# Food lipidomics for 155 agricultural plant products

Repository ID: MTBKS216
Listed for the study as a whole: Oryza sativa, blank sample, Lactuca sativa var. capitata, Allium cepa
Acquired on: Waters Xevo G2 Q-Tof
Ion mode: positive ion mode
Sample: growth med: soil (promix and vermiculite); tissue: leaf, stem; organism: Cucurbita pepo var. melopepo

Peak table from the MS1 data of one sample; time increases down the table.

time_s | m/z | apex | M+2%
409 | 809.566 | 3.7e2 | -
409 | 899.646 | 3.6e2 | -
409 | 409.380 | 6.7e2 | -
409 | 892.516 | 5.5e2 | -
409 | 149.131 | 4.5e2 | -
409 | 593.474 | 3.9e2 | -
409 | 163.149 | 3.6e2 | -
410 | 690.517 | 8.2e2 | -
410 | 635.593 | 6.4e2 | -
410 | 812.671 | 5.5e2 | -
410 | 581.472 | 5.4e2 | -
410 | 189.160 | 4.7e2 | -
410 | 712.508 | 4.6e2 | -
410 | 552.519 | 4.6e2 | -
410 | 687.567 | 3.7e2 | -
410 | 1463.015 | 9.7e2 | -
410 | 858.694 | 7.8e2 | -
410 | 1463.966 | 7.0e2 | -
410 | 573.483 | 6.5e2 | -
410 | 1052.848 | 5.1e2 | -
410 | 873.603 | 4.3e2 | -
410 | 846.693 | 3.9e2 | -
410 | 857.543 | 3.9e2 | -
411 | 690.493 | 8.7e2 | -
411 | 868.656 | 7.9e2 | -
411 | 147.934 | 7.4e2 | -
411 | 874.586 | 7.0e2 | -
411 | 786.599 | 3.2e2 | -
411 | 427.382 | 2.9e2 | -
412 | 867.685 | 1.5e3 | -
412 | 1466.029 | 9.9e2 | -
412 | 1034.827 | 8.0e2 | -
412 | 409.386 | 7.4e2 | -
412 | 277.218 | 3.9e2 | -
412 | 1035.814 | 3.8e2 | -
413 | 893.541 | 1.5e3 | -
413 | 829.708 | 1.4e3 | -
413 | 972.527 | 1.3e3 | -
413 | 535.515 | 1.2e3 | -
413 | 812.645 | 1.1e3 | -
413 | 970.540 | 1.0e3 | -
413 | 485.770 | 9.2e2 | -
413 | 1464.976 | 8.4e2 | -
413 | 830.697 | 6.7e2 | -
413 | 714.520 | 6.4e2 | -
413 | 973.552 | 4.2e2 | -
413 | 901.526 | 3.8e2 | -
414 | 486.764 | 1.1e3 | -
414 | 551.435 | 6.4e2 | -
414 | 594.494 | 3.9e2 | -
415 | 1010.841 | 4.4e2 | -
415 | 892.526 | 4.3e2 | -
415 | 663.430 | 3.3e2 | -
415 | 695.449 | 3.1e2 | -
416 | 757.559 | 8.1e2 | -
416 | 747.608 | 8.1e2 | -
416 | 573.499 | 4.2e2 | -
416 | 549.521 | 4.0e2 | -
416 | 554.447 | 3.0e2 | -
416 | 569.427 | 2.9e2 | -
416 | 1461.961 | 5.4e2 | -
416 | 896.735 | 5.4e2 | -
416 | 897.706 | 5.2e2 | -
416 | 975.817 | 4.3e2 | -
416 | 1465.977 | 3.6e2 | -
417 | 551.420 | 1.3e3 | -
417 | 1010.858 | 1.1e3 | -
417 | 828.639 | 1.1e3 | -
417 | 758.572 | 8.9e2 | -
417 | 147.930 | 8.8e2 | -
417 | 565.590 | 6.4e2 | -
417 | 813.672 | 5.7e2 | -
417 | 712.508 | 3.4e2 | -
417 | 718.685 | 3.3e2 | -
417 | 749.628 | 8.3e2 | -
417 | 279.162 | 4.5e2 | -
417 | 735.661 | 4.5e2 | -
417 | 578.576 | 4.0e2 | -
417 | 722.677 | 3.8e2 | -
417 | 781.549 | 3.5e2 | -
418 | 847.292 | 6.4e2 | -
418 | 846.293 | 5.8e2 | -
418 | 887.750 | 4.4e2 | -
418 | 167.034 | 4.3e2 | -
418 | 538.554 | 4.0e2 | -
418 | 755.689 | 6.6e2 | -
418 | 697.613 | 5.7e2 | -
418 | 896.714 | 4.4e2 | -
418 | 779.537 | 3.6e2 | -
418 | 687.557 | 3.5e2 | -
418 | 575.506 | 3.3e2 | -
418 | 129.103 | 3.3e2 | -
418 | 734.667 | 3.2e2 | -
418 | 715.521 | 3.1e2 | -
418 | 1466.995 | 3.0e2 | -
419 | 747.600 | 9.0e2 | -
419 | 744.527 | 5.1e2 | -
419 | 784.555 | 4.6e2 | -
419 | 805.519 | 4.3e2 | -
420 | 1464.949 | 6.0e2 | -
